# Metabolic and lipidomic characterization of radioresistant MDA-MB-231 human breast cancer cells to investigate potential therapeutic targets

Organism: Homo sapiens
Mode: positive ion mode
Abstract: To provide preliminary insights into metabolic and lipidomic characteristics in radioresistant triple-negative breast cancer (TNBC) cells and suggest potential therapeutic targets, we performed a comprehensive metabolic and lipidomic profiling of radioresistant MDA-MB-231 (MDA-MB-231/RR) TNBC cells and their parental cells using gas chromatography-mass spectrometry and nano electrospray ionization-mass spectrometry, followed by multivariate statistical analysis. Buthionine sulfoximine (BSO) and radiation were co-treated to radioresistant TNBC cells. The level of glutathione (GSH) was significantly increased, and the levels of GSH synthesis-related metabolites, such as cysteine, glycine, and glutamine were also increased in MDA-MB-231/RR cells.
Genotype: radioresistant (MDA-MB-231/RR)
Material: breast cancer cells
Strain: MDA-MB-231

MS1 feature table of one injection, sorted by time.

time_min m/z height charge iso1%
1.71 1037.4 2.6e4 - -
1.71 597.7 2.3e4 - -
1.71 1040.2 1.9e4 - -
1.71 705.6 1.9e4 - -
1.71 797.6 1.9e4 - -
1.71 639.1 1.8e4 - -
1.71 612.3 2.8e4 - -
1.71 811.5 2.4e4 - -
1.71 533.1 2.1e4 - -
1.71 735.4 1.9e4 - -
1.71 837.5 1.9e4 - -
1.71 1069.6 2.6e4 - -
1.71 824.9 2.1e4 - -
1.71 1168.6 2.1e4 - -
1.71 647.0 2.0e4 - -
1.72 766.4 2.1e4 - -
1.72 1055.7 2.0e4 - -
1.72 607.2 1.8e4 - -
1.72 733.5 3.4e4 - -
1.72 592.3 2.9e4 - -
1.72 776.2 2.5e4 1 58
1.72 1026.6 2.5e4 - -
1.72 641.3 2.4e4 - -
1.72 577.2 2.1e4 - -
1.72 823.3 2.0e4 - -
1.72 1014.0 2.9e4 - -
1.72 814.6 2.5e4 - -
1.72 730.6 2.2e4 - -
1.72 796.8 2.2e4 - -
1.72 1038.6 2.0e4 - -
1.72 598.1 1.9e4 - -
1.72 848.9 1.8e4 1 73
1.72 585.1 3.7e4 - -
1.72 584.8 2.7e4 - -
1.72 790.2 2.6e4 - -
1.72 721.4 2.6e4 - -
1.72 794.4 2.3e4 - -
1.72 671.9 2.2e4 - -
1.72 850.5 2.0e4 - -
1.72 1072.5 1.9e4 - -
1.72 1033.6 1.8e4 - -
1.72 594.7 3.4e4 - -
1.72 706.6 2.6e4 - -
1.72 706.4 2.1e4 - -
1.72 812.3 2.0e4 - -
1.72 1060.1 1.8e4 - -
1.73 758.0 3.3e4 - -
1.73 718.5 2.9e4 - -
1.73 833.2 2.2e4 - -
1.73 895.8 3.4e4 - -
1.73 816.4 3.1e4 - -
1.73 985.4 2.4e4 - -
1.73 676.8 2.2e4 - -
1.73 780.5 2.1e4 - -
1.73 750.4 1.9e4 - -
1.73 825.5 1.9e4 - -
1.73 592.6 2.9e4 - -
1.73 626.9 2.5e4 - -
1.73 744.3 2.2e4 1 77
1.73 676.3 2.2e4 - -
1.73 800.0 2.7e4 - -
1.73 747.8 2.5e4 - -
1.73 703.8 2.4e4 - -
1.73 722.4 1.9e4 - -
1.73 1008.3 1.9e4 - -
1.73 791.3 1.8e4 - -
1.73 624.9 2.3e4 - -
1.73 790.9 2.2e4 - -
1.73 593.3 1.9e4 - -
1.73 672.4 1.9e4 - -
1.74 703.5 3.1e4 - -
1.74 987.2 2.7e4 - -
1.74 592.0 2.4e4 - -
1.74 776.6 2.2e4 - -
1.74 815.6 1.9e4 - -
1.74 608.8 2.9e4 - -
1.74 895.2 2.6e4 - -
1.74 1036.2 2.5e4 1 89
1.74 685.2 2.3e4 - -
1.74 835.9 1.9e4 - -
1.74 770.4 1.9e4 - -
1.74 822.1 1.8e4 - -
1.74 596.0 3.0e4 - -
1.74 625.2 2.8e4 - -
1.74 798.5 2.6e4 - -
1.74 596.3 2.2e4 - -
1.74 797.3 2.1e4 - -
1.74 1168.7 2.0e4 - -
1.74 1042.5 1.9e4 1 90
1.74 793.4 1.9e4 - -
1.74 850.7 1.8e4 - -
1.74 719.8 1.8e4 - -
1.74 795.7 2.9e4 - -
1.74 724.5 2.2e4 - -
1.74 533.3 1.9e4 - -
1.74 752.4 1.9e4 - -
1.74 843.9 1.9e4 1 69
1.74 686.0 2.7e4 - -
1.74 831.9 2.5e4 - -
1.74 1033.3 2.5e4 - -
1.74 1038.7 1.9e4 - -
1.74 748.6 1.9e4 - -
1.74 688.2 1.8e4 - -
1.75 733.2 2.8e4 - -
1.75 813.6 2.0e4 - -
1.75 797.8 1.9e4 - -
1.75 610.7 3.7e4 - -
1.75 796.5 3.7e4 - -
1.75 782.6 3.3e4 1 74
1.75 808.6 2.7e4 - -
1.75 718.4 2.6e4 - -
1.75 764.5 2.2e4 - -
1.75 752.5 2.0e4 - -
1.75 945.3 1.8e4 - -
1.75 822.3 2.7e4 - -
1.75 773.2 2.3e4 - -
1.75 986.4 2.2e4 - -
1.75 756.6 2.0e4 - -
1.75 830.8 1.9e4 - -
1.75 597.3 1.8e4 - -
1.75 759.8 3.4e4 - -
1.75 592.7 3.0e4 - -
1.75 687.5 2.4e4 - -
1.75 798.6 2.3e4 - -
1.75 684.2 2.2e4 - -
1.76 594.1 3.0e4 - -
1.76 809.6 2.6e4 - -
1.76 811.6 2.6e4 - -
1.76 748.4 2.4e4 - -
1.76 1168.5 2.3e4 1 75
1.76 768.7 2.2e4 1 66
1.76 577.5 2.0e4 - -
1.76 1037.7 1.9e4 - -
1.76 832.9 3.1e4 1 83
1.76 835.2 2.2e4 - -
1.76 807.3 2.0e4 - -
1.76 750.5 2.0e4 - -
1.76 1033.5 2.0e4 - -
1.76 782.6 3.5e4 - -
1.76 579.2 3.0e4 - -
1.76 687.2 2.4e4 - -
1.76 608.2 2.4e4 - -
1.76 522.7 2.0e4 - -
1.76 1026.0 2.0e4 - -
1.76 806.6 1.9e4 - -
1.76 1035.3 1.8e4 - -
1.76 896.0 3.5e4 - -
1.76 703.9 2.2e4 - -
1.76 1036.3 2.2e4 - -
1.76 808.4 3.0e4 - -
1.76 686.5 2.7e4 - -
1.76 531.8 2.2e4 - -
1.76 763.1 1.9e4 - -
1.77 720.1 3.3e4 - -
1.77 609.3 3.1e4 - -
1.77 598.8 1.9e4 - -
1.77 684.1 2.6e4 - -
1.77 564.1 2.5e4 - -
1.77 719.4 2.1e4 - -
1.77 826.5 2.0e4 - -
1.77 832.1 1.8e4 - -
1.77 508.7 3.0e4 - -
1.77 704.9 2.3e4 - -
1.77 1169.4 2.2e4 - -
1.77 806.3 2.1e4 - -
1.77 843.2 2.0e4 - -
1.77 623.1 1.8e4 - -
1.77 1014.6 3.3e4 1 68
1.77 774.8 3.3e4 1 64
1.77 768.5 3.2e4 - -
1.77 719.2 2.8e4 - -
1.77 799.2 2.8e4 - -
1.77 774.7 2.8e4 - -
1.77 706.5 2.5e4 - -
1.77 824.5 2.4e4 - -
1.77 766.5 2.2e4 - -
1.77 821.5 2.1e4 - -
1.77 986.7 2.0e4 - -
1.77 580.9 1.9e4 - -
1.77 565.0 1.9e4 - -
1.77 836.4 1.9e4 - -
1.77 794.3 1.8e4 - -
1.77 796.4 2.4e4 - -
1.77 823.2 2.4e4 - -
1.77 684.4 2.1e4 - -
1.77 586.0 2.1e4 - -
1.77 706.7 1.9e4 - -
1.78 772.7 2.2e4 - -
1.78 730.5 2.0e4 - -
1.78 1040.6 1.9e4 1 81
1.78 975.3 1.9e4 - -
1.78 617.1 1.8e4 - -
1.78 821.2 3.3e4 - -
1.78 744.5 2.6e4 - -
1.78 985.6 2.3e4 - -
1.78 624.5 2.2e4 - -
1.78 835.3 2.1e4 - -
1.78 775.7 2.1e4 - -
1.78 686.2 2.0e4 - -
1.78 773.6 2.0e4 - -
1.78 1072.8 1.9e4 - -
1.78 735.6 1.8e4 - -
1.78 895.7 3.6e4 - -
1.78 895.2 2.8e4 - -
1.78 613.2 2.0e4 - -
1.78 773.1 2.0e4 - -
1.78 1033.1 1.9e4 - -
1.78 532.1 3.6e4 - -
1.78 809.5 2.7e4 - -
1.78 768.1 1.8e4 - -
1.79 585.2 3.8e4 - -
1.79 577.9 2.9e4 - -
1.79 1033.8 2.1e4 - -
1.79 823.3 2.1e4 - -
1.79 624.1 1.9e4 - -
1.79 596.7 1.8e4 - -
1.79 808.5 3.2e4 - -
1.79 748.5 2.3e4 - -
1.79 823.9 2.2e4 - -
1.79 1071.3 2.0e4 - -
1.79 598.2 2.0e4 - -
1.79 750.5 1.9e4 - -
1.79 686.6 2.0e4 - -
1.79 1008.9 2.3e4 - -
1.79 704.3 2.1e4 - -
1.79 606.9 1.9e4 - -
1.79 580.1 2.0e4 1 56
1.79 828.3 1.9e4 - -
1.80 746.4 3.2e4 1 71
1.80 825.1 3.0e4 1 58
1.80 814.7 2.8e4 - -
1.80 1013.9 2.8e4 1 68
1.80 812.5 2.7e4 1 77
1.80 832.7 2.7e4 - -
1.80 805.5 2.5e4 - -
1.80 822.7 2.4e4 - -
1.80 671.3 2.2e4 - -
1.80 670.7 1.9e4 - -
1.80 773.6 2.8e4 - -
1.80 508.6 2.8e4 1 43
1.80 576.7 2.7e4 - -
1.80 611.9 2.5e4 - -
1.80 1039.1 2.0e4 - -
1.80 615.2 2.0e4 - -
1.80 1168.5 2.0e4 - -
1.80 825.4 2.0e4 - -
1.80 919.0 1.8e4 - -
1.80 675.9 1.9e4 - -
1.80 480.6 1.9e4 - -
1.80 504.6 2.9e4 - -
1.80 670.3 2.4e4 - -
1.80 772.6 2.3e4 - -
1.80 579.5 2.1e4 - -
1.80 824.8 2.1e4 1 81
1.80 641.0 2.0e4 - -
1.80 1043.8 1.8e4 - -
1.80 585.3 3.4e4 - -
1.80 809.8 2.4e4 - -
1.80 985.7 2.2e4 - -
1.81 720.0 3.1e4 - -
1.81 810.4 2.6e4 - -
1.81 831.5 2.2e4 - -
1.81 522.6 2.2e4 - -
1.81 783.2 1.8e4 - -
1.81 806.6 3.1e4 1 47
1.81 985.2 2.8e4 - -
1.81 677.2 2.2e4 - -
1.81 1035.5 2.8e4 - -
1.81 792.5 2.3e4 - -
1.81 769.4 2.2e4 - -
1.81 776.6 2.1e4 - -
1.81 1008.4 1.8e4 - -
1.81 766.4 1.8e4 - -
1.81 707.6 1.8e4 - -
1.81 782.6 3.8e4 - -
1.81 814.7 2.8e4 - -
1.81 706.4 2.4e4 1 71
1.81 626.4 2.3e4 - -
1.81 769.6 2.1e4 - -
1.81 821.9 1.9e4 - -
1.81 841.8 2.7e4 - -
1.81 626.8 2.5e4 - -
1.81 735.5 2.3e4 - -
1.81 763.4 2.0e4 - -
1.81 1088.7 1.9e4 - -
1.82 532.2 3.3e4 - -
1.82 596.0 2.7e4 - -
1.82 791.2 2.7e4 - -
1.82 795.6 2.3e4 - -
1.82 1014.6 2.3e4 - -
1.82 766.3 2.2e4 - -
1.82 1034.4 1.9e4 - -
1.82 703.8 1.9e4 - -
1.82 693.8 2.0e4 - -
1.82 770.5 1.9e4 - -
1.82 703.5 3.8e4 - -
1.82 576.5 3.1e4 - -
1.82 808.5 2.8e4 - -
1.82 768.4 2.8e4 - -
1.82 986.2 2.6e4 - -
1.82 1041.2 2.3e4 - -
1.82 533.2 2.0e4 - -
1.82 578.7 3.5e4 - -
1.82 810.6 2.2e4 - -
1.82 823.8 1.9e4 - -
1.83 820.9 2.7e4 - -
1.83 768.2 2.4e4 - -
1.83 612.9 2.3e4 - -
1.83 693.1 1.9e4 - -
1.83 733.6 3.4e4 - -
1.83 1036.6 2.8e4 - -
1.83 776.7 2.0e4 - -
1.83 1014.4 3.5e4 - -
1.83 594.2 3.0e4 - -
1.83 744.4 2.1e4 1 59
1.83 585.4 2.1e4 - -
1.84 746.6 3.2e4 - -
1.84 684.0 2.5e4 - -
1.84 794.6 2.4e4 - -
1.84 811.7 2.0e4 - -
1.84 532.2 3.7e4 - -
1.84 610.9 3.3e4 - -
1.84 805.2 3.0e4 - -
1.84 1072.4 2.5e4 1 64
1.84 730.5 2.5e4 - -
1.84 577.7 2.4e4 - -
1.84 1041.9 2.1e4 - -
1.84 818.2 3.7e4 - -
1.84 718.5 2.9e4 - -
1.84 734.3 2.6e4 - -
1.84 627.2 2.6e4 - -
1.84 747.6 2.6e4 - -
1.84 795.0 2.4e4 - -
1.84 732.2 2.2e4 - -
1.84 744.6 2.8e4 - -
1.84 612.9 2.3e4 - -
1.84 754.4 2.1e4 - -
1.84 613.2 2.1e4 - -
1.84 826.4 1.8e4 1 78
1.84 563.4 3.2e4 - -
1.84 685.0 2.4e4 - -
1.84 641.1 2.3e4 1 63
1.84 824.2 2.0e4 - -
1.84 671.9 2.0e4 - -
1.84 843.0 1.9e4 - -
1.85 895.4 3.3e4 - -
1.85 817.4 2.9e4 - -
1.85 774.9 2.3e4 - -
1.85 586.0 2.2e4 - -
1.85 1033.1 2.2e4 - -
1.85 579.7 2.1e4 - -
1.85 615.1 2.1e4 - -
1.85 835.3 2.4e4 - -
1.85 796.8 2.4e4 - -
1.85 671.1 2.2e4 - -
1.85 793.4 2.2e4 - -
1.85 576.9 2.1e4 - -
1.85 777.5 1.8e4 - -
1.85 531.8 2.4e4 - -
1.85 1038.6 1.9e4 - -
1.85 735.8 1.8e4 - -
1.85 1169.4 1.8e4 - -
1.85 610.0 3.4e4 - -
1.85 720.1 3.0e4 - -
1.85 833.0 3.0e4 - -
1.85 1037.9 2.4e4 1 80
1.85 686.4 2.1e4 - -
1.85 669.8 2.1e4 - -
1.85 522.4 2.0e4 - -
1.85 612.1 2.6e4 - -
1.85 844.1 1.9e4 - -
1.86 752.4 2.5e4 - -
1.86 790.6 2.5e4 - -
1.86 733.2 2.0e4 - -
1.86 780.6 2.0e4 1 58
1.86 833.3 3.7e4 - -
1.86 810.5 2.7e4 - -
1.86 627.1 2.3e4 - -
1.86 986.6 2.3e4 - -
1.86 608.0 2.1e4 - -
1.86 894.6 2.0e4 - -
1.86 616.9 1.9e4 - -
1.86 985.1 2.4e4 - -
1.86 812.9 2.3e4 1 76
1.86 625.8 2.1e4 - -
1.86 1032.7 1.9e4 - -
1.86 822.0 1.9e4 - -
1.86 734.8 3.7e4 - -
1.86 815.2 3.2e4 - -
1.86 1019.6 2.3e4 - -
1.86 799.6 2.2e4 - -
1.86 747.6 2.1e4 1 66
1.86 730.4 2.1e4 - -
1.86 775.7 2.0e4 - -
1.86 668.1 1.8e4 - -
1.87 686.1 2.4e4 - -
1.87 747.2 2.0e4 - -
1.87 920.4 1.8e4 - -
1.87 762.5 3.3e4 1 43
1.87 783.6 2.5e4 - -
